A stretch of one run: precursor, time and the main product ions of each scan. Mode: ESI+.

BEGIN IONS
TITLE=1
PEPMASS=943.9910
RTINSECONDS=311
943.9811 100
220.9387 8
189.0458 8
903.9449 7
525.7322 6
352.9854 6
757.0031 4
844.2888 3
END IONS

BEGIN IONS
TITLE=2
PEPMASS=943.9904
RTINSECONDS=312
567.1742 100
664.4599 67
252.0866 48
453.1591 42
347.0215 40
524.8519 38
265.0207 36
857.1762 23
921.0474 23
288.1472 22
281.0908 20
941.4980 18
906.0286 14
END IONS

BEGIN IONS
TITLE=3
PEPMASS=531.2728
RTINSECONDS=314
119.0846 100
531.2692 24
263.1262 17
120.0876 13
133.0633 12
397.1968 10
411.1816 7
135.0799 4
134.0662 3
91.0510 3
307.1148 3
111.0438 3
235.1461 3
243.0933 3
END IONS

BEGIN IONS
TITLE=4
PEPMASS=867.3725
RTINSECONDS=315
453.1642 100
454.1671 27
455.1617 11
437.1785 5
453.0852 5
378.1753 4
455.1104 3
322.1833 3
824.1163 3
451.2458 3
END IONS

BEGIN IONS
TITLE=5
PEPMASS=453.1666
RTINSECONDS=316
453.1635 100
271.9970 14
330.1757 13
123.0353 13
451.2599 10
379.0606 10
433.2226 9
203.1406 6
322.8950 5
END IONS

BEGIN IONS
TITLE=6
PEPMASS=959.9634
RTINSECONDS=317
959.9708 100
363.1610 17
245.0940 17
957.9923 17
884.9803 16
544.1225 16
625.0112 14
437.1922 13
754.9273 11
901.9228 11
912.4967 10
169.0880 10
843.4830 10
769.5828 9
END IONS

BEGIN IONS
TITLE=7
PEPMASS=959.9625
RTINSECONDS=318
959.9650 100
958.0024 26
581.9116 19
543.0817 19
690.7208 16
957.9310 14
437.2008 13
565.9476 11
743.4803 11
596.7577 11
680.3104 9
845.0701 8
877.1558 8
938.9887 8
END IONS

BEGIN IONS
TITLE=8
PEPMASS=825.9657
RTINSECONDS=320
825.9692 100
581.9292 15
129.1011 13
545.9827 13
353.9547 13
469.9090 12
390.9100 12
544.9520 11
449.9175 11
266.8814 10
488.0829 10
527.2990 10
247.9234 9
411.9438 9
END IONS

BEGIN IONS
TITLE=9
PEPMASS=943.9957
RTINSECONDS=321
944.0085 100
693.1041 16
211.1024 15
762.9916 11
605.2749 11
330.0493 9
312.9539 8
782.1889 4
END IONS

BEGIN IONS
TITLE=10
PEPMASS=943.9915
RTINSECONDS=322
943.9952 100
384.7743 11
857.2055 10
251.0617 9
471.2209 7
369.0889 6
821.7753 6
846.9453 6
630.7459 6
837.0925 6
560.7045 5
729.0978 4
905.0481 4
903.0237 3
END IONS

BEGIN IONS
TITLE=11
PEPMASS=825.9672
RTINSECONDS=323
825.9629 100
205.0987 19
201.1246 19
693.9156 18
319.2191 17
756.9180 17
355.2084 17
410.0637 14
658.5870 13
698.0281 13
468.9102 12
335.9263 12
451.9079 12
805.3835 12
END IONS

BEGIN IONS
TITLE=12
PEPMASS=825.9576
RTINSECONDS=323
825.9573 100
232.9203 17
308.2022 15
336.8749 15
450.9911 15
694.9187 14
360.9308 13
245.8850 13
581.9476 12
321.9201 11
579.9288 11
525.1373 11
355.8817 11
263.9005 10
END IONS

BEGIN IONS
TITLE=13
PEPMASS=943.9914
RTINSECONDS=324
943.9875 100
466.0681 10
319.1663 9
737.1556 8
368.9935 6
743.7264 6
876.9062 4
END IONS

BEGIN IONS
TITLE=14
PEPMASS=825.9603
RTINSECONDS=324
825.9648 100
581.9174 30
469.9297 24
492.8805 22
676.7783 16
335.9276 16
297.9238 15
474.9190 15
470.8717 15
603.9320 15
335.8948 14
567.0775 14
581.9631 14
676.9824 13
END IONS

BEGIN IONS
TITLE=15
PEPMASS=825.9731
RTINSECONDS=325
266.8784 100
582.9243 83
289.9524 79
503.0872 77
437.9608 73
320.9217 63
444.2739 62
243.8981 59
769.8038 55
274.9738 54
469.9386 54
685.0124 54
275.8840 53
583.9466 51
END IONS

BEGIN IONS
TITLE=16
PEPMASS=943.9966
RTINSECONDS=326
944.0014 100
374.9762 13
370.9593 13
807.0439 12
408.8421 11
893.5009 10
796.8801 7
226.9519 7
818.3797 5
920.5841 5
925.1404 4
936.4869 4
400.8743 3
END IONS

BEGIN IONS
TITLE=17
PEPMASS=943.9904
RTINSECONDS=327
943.9921 100
622.0499 13
553.8253 10
481.0037 10
621.0901 10
508.8649 10
187.1407 9
901.0073 8
713.0475 7
579.3903 6
639.5526 6
739.1803 4
709.4310 3
END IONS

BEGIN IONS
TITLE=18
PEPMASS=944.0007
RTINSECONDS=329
943.9885 100
513.7955 15
756.1174 15
383.1902 15
847.0945 15
761.0871 14
390.9548 13
554.9178 12
178.9046 10
847.1287 10
713.1347 9
607.5966 8
651.1287 8
887.6766 7
END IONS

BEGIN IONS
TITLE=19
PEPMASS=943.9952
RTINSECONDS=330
943.9942 100
852.9156 13
509.1097 11
545.9547 11
320.9064 11
579.5141 10
864.6575 9
325.1176 9
413.2729 8
570.8401 8
495.0670 8
457.0935 7
371.1591 7
345.0670 7
END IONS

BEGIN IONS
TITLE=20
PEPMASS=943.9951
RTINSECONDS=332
943.9813 100
235.1461 15
372.9740 11
863.8409 10
147.0356 8
325.1213 7
284.7747 5
687.1342 5
534.5063 3
627.1115 3
END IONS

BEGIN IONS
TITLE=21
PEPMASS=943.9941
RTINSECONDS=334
944.0033 100
243.1437 16
551.1035 16
451.9917 13
732.7330 12
423.1863 11
564.1287 11
661.0004 10
616.8495 10
734.6920 9
769.0630 9
887.4206 6
793.9982 6
891.6725 5
END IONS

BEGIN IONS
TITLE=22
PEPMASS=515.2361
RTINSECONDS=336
515.2326 100
198.9693 38
211.0815 29
423.1930 27
489.7240 24
423.0975 23
251.0912 17
198.9370 16
410.0474 14
467.3102 10
425.2972 9
441.1910 7
424.2732 5
435.7025 5
END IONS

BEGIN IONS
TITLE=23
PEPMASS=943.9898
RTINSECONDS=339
943.9980 100
101.0556 13
197.0818 13
701.0314 12
225.2162 11
393.2060 10
671.0837 10
942.2544 10
739.1279 9
849.7883 8
408.2221 7
670.0485 6
239.0939 5
END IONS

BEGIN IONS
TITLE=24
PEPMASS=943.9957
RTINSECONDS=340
943.9869 100
216.9715 15
534.8645 12
617.8215 9
408.8278 8
581.3128 8
333.0386 6
237.1103 6
866.4640 5
929.3504 3
866.0181 3
END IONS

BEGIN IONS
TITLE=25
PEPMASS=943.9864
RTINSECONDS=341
943.9962 100
876.5594 15
526.7823 12
485.1305 10
527.8618 10
581.2006 10
795.4280 8
680.1728 8
397.2245 7
216.9879 7
743.6393 7
808.0022 7
728.9250 5
537.2496 4
END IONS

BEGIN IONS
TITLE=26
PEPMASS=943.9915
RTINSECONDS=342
943.9861 100
665.1964 15
923.0607 9
653.0447 8
329.9623 8
646.7076 8
456.1625 7
307.0932 6
523.2616 6
598.9987 5
757.9451 4
END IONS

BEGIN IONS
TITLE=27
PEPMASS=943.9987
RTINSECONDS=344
943.9930 100
230.1085 16
705.0569 16
373.9677 15
685.0191 15
613.0322 12
563.7607 12
627.0922 11
867.6288 10
731.8007 10
216.9839 8
470.9784 8
849.0361 8
594.0832 7
END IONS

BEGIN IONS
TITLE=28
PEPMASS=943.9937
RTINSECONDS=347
943.9911 100
112.0520 23
919.0413 15
359.0135 14
561.0699 12
789.9907 12
157.0187 12
409.1260 12
437.0737 10
937.3158 10
587.9470 9
520.6903 9
821.8065 8
502.6049 7
END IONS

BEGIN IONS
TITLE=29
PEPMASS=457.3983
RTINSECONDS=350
457.3971 100
380.3098 11
398.3404 10
190.9628 7
185.0147 6
116.0631 5
400.0383 5
399.2495 5
415.2760 4
134.9714 4
209.1913 4
455.1589 4
359.2443 3
403.1362 3
END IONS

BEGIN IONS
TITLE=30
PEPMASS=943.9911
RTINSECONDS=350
943.9939 100
807.0011 17
159.0978 14
204.0890 14
243.0973 13
552.2094 11
779.1035 11
831.7792 10
852.1505 10
738.0128 10
708.0128 9
189.0607 9
667.0560 8
101.8834 7
END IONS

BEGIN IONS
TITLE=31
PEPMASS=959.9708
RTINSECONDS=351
959.9687 100
286.9041 22
843.9517 22
958.0012 21
712.9883 20
791.1670 20
946.0343 17
328.0295 14
356.8485 13
411.9482 13
474.8474 13
507.0878 12
957.4083 12
520.9216 11
END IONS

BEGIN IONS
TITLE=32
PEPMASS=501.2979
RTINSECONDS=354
501.2998 100
382.1541 14
190.8170 11
364.1906 8
END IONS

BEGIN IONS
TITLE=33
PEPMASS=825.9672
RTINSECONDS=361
245.9379 100
255.1614 96
579.9442 91
200.9098 89
402.2842 86
266.8772 85
689.3857 76
247.8898 71
264.8878 71
337.2024 68
804.6628 68
660.9485 67
587.6302 65
430.0349 64
END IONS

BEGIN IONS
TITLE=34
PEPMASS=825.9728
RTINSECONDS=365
825.9700 100
358.9135 33
328.1832 26
451.9577 25
241.0902 22
319.9534 22
339.8958 19
581.9525 19
455.1506 18
423.1845 17
267.8329 17
419.9214 16
298.1026 16
746.9621 16
END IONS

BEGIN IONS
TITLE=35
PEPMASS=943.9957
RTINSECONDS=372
944.0008 100
95.0152 12
475.1874 11
537.5106 9
918.9537 9
430.8996 9
752.8445 8
316.9663 8
609.2958 8
462.6802 7
388.8850 7
940.5121 6
901.0610 6
745.4822 6
END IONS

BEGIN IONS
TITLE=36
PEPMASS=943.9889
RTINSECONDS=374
943.9854 100
342.8807 12
940.5061 11
325.2364 9
879.3791 9
632.9029 9
681.1760 8
327.2144 8
531.0465 7
754.4507 6
379.0661 6
941.0055 6
922.0224 5
917.3748 4
END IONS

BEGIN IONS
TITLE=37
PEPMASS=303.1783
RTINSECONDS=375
303.1804 100
171.0111 26
301.1417 21
262.8249 21
172.0072 18
221.1050 15
282.8293 14
237.0885 14
297.0672 13
175.0320 10
244.2874 10
286.1707 10
259.9607 7
122.0136 4
END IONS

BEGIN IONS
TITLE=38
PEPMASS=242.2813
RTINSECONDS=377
242.2796 100
183.1746 19
225.2170 12
201.1612 9
201.1838 7
172.1729 6
99.1137 5
204.0532 4
END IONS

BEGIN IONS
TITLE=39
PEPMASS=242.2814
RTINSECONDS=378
242.2775 100
80.9634 13
184.1793 10
201.1874 10
220.1992 5
181.9880 4
END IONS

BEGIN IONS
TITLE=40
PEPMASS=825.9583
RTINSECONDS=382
825.9684 100
714.4325 28
581.9495 26
294.9252 25
223.0445 24
225.7499 22
341.1172 22
767.4880 22
411.9341 21
401.3366 20
693.9401 20
299.9310 20
581.6871 20
120.0779 19
END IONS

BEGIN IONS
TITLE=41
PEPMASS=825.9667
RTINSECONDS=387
825.9697 100
347.9596 21
258.9337 18
468.9202 16
400.1762 16
581.2536 15
695.9804 14
284.9417 13
823.0276 13
266.8877 13
693.9435 13
243.9029 13
468.9796 13
274.9587 12
END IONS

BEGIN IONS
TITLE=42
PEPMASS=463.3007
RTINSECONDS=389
463.2973 100
133.0837 11
291.1262 8
347.2375 7
447.1004 7
225.8780 6
396.2068 6
461.3186 5
461.3634 4
259.7604 3
END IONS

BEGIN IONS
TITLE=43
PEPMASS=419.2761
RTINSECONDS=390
419.2702 100
354.2986 25
166.0500 23
273.1309 15
230.1420 13
274.0947 12
164.9250 12
362.0001 11
401.2664 8
335.1035 7
END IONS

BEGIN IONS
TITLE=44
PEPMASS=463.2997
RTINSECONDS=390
463.2999 100
348.0511 16
140.9048 12
339.1907 10
345.2230 8
334.1516 8
398.2677 7
END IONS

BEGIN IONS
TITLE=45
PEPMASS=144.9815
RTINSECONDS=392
121.9638 100
121.9366 31
85.0258 12
END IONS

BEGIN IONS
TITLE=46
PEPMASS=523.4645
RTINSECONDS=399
523.4681 100
312.2992 22
247.9300 19
446.9986 14
181.0871 13
223.0925 10
338.9100 10
457.1541 9
255.2251 8
84.9087 8
271.0578 7
520.5936 4
END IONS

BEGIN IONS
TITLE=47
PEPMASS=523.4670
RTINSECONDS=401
521.3403 100
123.1166 55
339.2160 51
455.1728 46
453.9377 42
205.0437 41
339.2441 41
207.2109 38
453.1705 33
341.9355 28
480.0005 14
END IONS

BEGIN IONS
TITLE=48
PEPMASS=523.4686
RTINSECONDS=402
523.4712 100
137.1306 34
95.0820 21
424.4758 18
414.9042 15
281.2433 14
229.9211 13
325.1042 13
225.2265 12
321.2399 11
411.2999 11
80.9464 11
499.9760 8
END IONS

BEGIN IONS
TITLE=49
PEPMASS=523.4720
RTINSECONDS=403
523.4647 100
95.0900 32
266.8666 24
225.2216 22
521.3703 17
204.9601 15
360.1954 14
310.2159 14
476.9459 14
475.2124 12
458.9842 10
400.8053 9
424.2224 8
521.2314 8
END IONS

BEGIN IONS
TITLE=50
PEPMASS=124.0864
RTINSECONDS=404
124.0877 100
123.9626 12
123.0779 8
124.3511 6
END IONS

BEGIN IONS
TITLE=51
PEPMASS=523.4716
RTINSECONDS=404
523.4683 100
484.0429 17
191.0649 15
433.2156 13
123.1162 13
474.8602 10
299.2296 9
95.0828 8
406.3207 3
END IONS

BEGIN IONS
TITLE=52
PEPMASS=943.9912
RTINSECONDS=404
557.2786 100
482.8113 87
438.8671 80
648.9797 69
690.9162 66
341.9010 64
349.0086 62
538.4930 61
695.1588 61
883.4660 56
280.8476 48
303.0429 46
863.3359 43
881.9423 34
END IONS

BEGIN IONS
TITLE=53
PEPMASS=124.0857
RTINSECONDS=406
124.0867 100
124.0365 24
123.0438 16
123.0667 11
END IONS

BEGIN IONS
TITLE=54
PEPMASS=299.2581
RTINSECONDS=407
239.2407 100
165.1232 69
263.2406 57
103.0736 55
253.2573 54
258.2550 49
275.2605 46
297.2116 45
221.1084 34
297.3031 13
END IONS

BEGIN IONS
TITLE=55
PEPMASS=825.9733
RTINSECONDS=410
825.9661 100
335.9045 16
321.9269 12
295.0990 12
191.9533 11
245.8842 11
339.8937 11
583.9165 10
777.4246 10
581.9207 10
227.9290 10
581.9498 10
767.4673 8
558.2170 8
END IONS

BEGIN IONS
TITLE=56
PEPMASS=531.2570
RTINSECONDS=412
531.2597 100
431.2406 11
488.8851 10
515.2217 8
196.0886 8
264.0376 7
285.0148 7
474.1620 6
375.1620 5
441.1396 5
376.1631 5
375.1939 5
529.3551 5
488.3000 5
END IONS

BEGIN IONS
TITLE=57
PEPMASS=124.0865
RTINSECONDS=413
124.0841 100
124.5005 4
END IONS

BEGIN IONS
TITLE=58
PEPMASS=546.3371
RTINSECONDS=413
487.2946 100
263.0467 76
375.1683 58
431.2344 35
319.1107 34
320.1064 19
376.1639 17
130.0907 15
264.0490 14
432.2577 13
488.2699 13
393.1981 12
509.2749 12
319.0081 11
END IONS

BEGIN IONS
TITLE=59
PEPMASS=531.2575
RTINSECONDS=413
531.2584 100
375.1760 20
488.2899 16
257.1438 13
264.0286 10
263.0440 8
489.2799 8
515.2352 8
270.9782 7
174.0280 6
376.1896 6
354.9475 6
376.1726 6
311.2931 6
END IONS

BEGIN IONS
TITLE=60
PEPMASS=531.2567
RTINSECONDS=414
531.2617 100
375.1746 14
431.2293 13
487.2788 12
463.1307 10
515.0788 10
457.0551 10
488.2881 10
319.1059 9
487.3099 9
END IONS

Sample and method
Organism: Staphylococcus aureus
Mass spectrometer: maXis
Preparation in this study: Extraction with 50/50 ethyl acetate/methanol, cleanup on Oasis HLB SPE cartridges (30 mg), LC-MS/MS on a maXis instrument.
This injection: clinical group: atopic dermatitis; material: bacterial isolate extract; extract: ethyl acetate/methanol 50/50, SPE Oasis HLB
Dataset: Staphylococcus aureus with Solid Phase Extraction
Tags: metabolomics, LC-MS
MassIVE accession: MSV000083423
